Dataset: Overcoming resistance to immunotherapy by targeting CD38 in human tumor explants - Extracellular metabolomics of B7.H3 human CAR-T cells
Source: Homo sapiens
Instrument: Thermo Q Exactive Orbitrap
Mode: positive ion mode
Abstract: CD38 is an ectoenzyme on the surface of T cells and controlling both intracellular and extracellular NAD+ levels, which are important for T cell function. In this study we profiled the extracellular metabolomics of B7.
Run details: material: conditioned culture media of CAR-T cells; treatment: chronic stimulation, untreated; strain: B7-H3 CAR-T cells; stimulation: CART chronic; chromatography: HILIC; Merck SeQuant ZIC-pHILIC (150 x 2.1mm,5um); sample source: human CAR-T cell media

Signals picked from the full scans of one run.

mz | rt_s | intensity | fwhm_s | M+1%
141.030 | 496 | 4.1e5 | 17 | -
251.988 | 496 | 3.7e5 | 17 | -
274.075 | 496 | 3.7e5 | 12 | -
231.145 | 497 | 2.0e6 | 15 | -
232.082 | 497 | 1.5e6 | 18 | -
261.108 | 497 | 1.4e6 | 15 | 18
950.599 | 497 | 9.4e5 | 15 | 238
243.109 | 497 | 9.1e5 | 16 | -
255.134 | 497 | 5.2e5 | 13 | -
365.174 | 497 | 4.8e5 | 23 | -
158.056 | 497 | 4.2e5 | 15 | -
166.061 | 498 | 1.7e6 | 14 | -
950.711 | 498 | 1.5e6 | 24 | -
166.059 | 498 | 1.2e6 | 14 | -
951.380 | 498 | 8.4e5 | 17 | -
457.149 | 498 | 6.6e5 | 9 | -
245.077 | 498 | 6.4e5 | 22 | -
279.159 | 498 | 3.6e5 | 55 | -
165.998 | 498 | 3.6e5 | 10 | -
102.055 | 499 | 2.0e6 | 15 | -
856.041 | 499 | 4.8e5 | 14 | -
386.102 | 499 | 3.8e5 | 15 | -
238.071 | 500 | 3.3e6 | 15 | 13
114.066 | 500 | 3.2e6 | 18 | -
291.640 | 500 | 2.9e6 | 52 | 29
74.024 | 500 | 2.4e6 | 13 | -
167.053 | 500 | 1.8e6 | 12 | -
75.026 | 500 | 1.7e6 | 13 | -
330.059 | 500 | 1.7e6 | 14 | 16
242.066 | 500 | 1.7e6 | 12 | 16
226.071 | 500 | 1.3e6 | 14 | -
204.009 | 500 | 1.1e6 | 10 | -
148.043 | 500 | 7.6e5 | 15 | -
408.060 | 500 | 6.5e5 | 14 | -
331.099 | 500 | 5.1e5 | 7 | -
231.134 | 500 | 3.5e5 | 13 | -
950.823 | 502 | 1.8e6 | 21 | -
154.044 | 502 | 6.1e5 | 14 | -
131.016 | 502 | 4.2e5 | 12 | -
337.161 | 502 | 4.2e5 | 15 | -
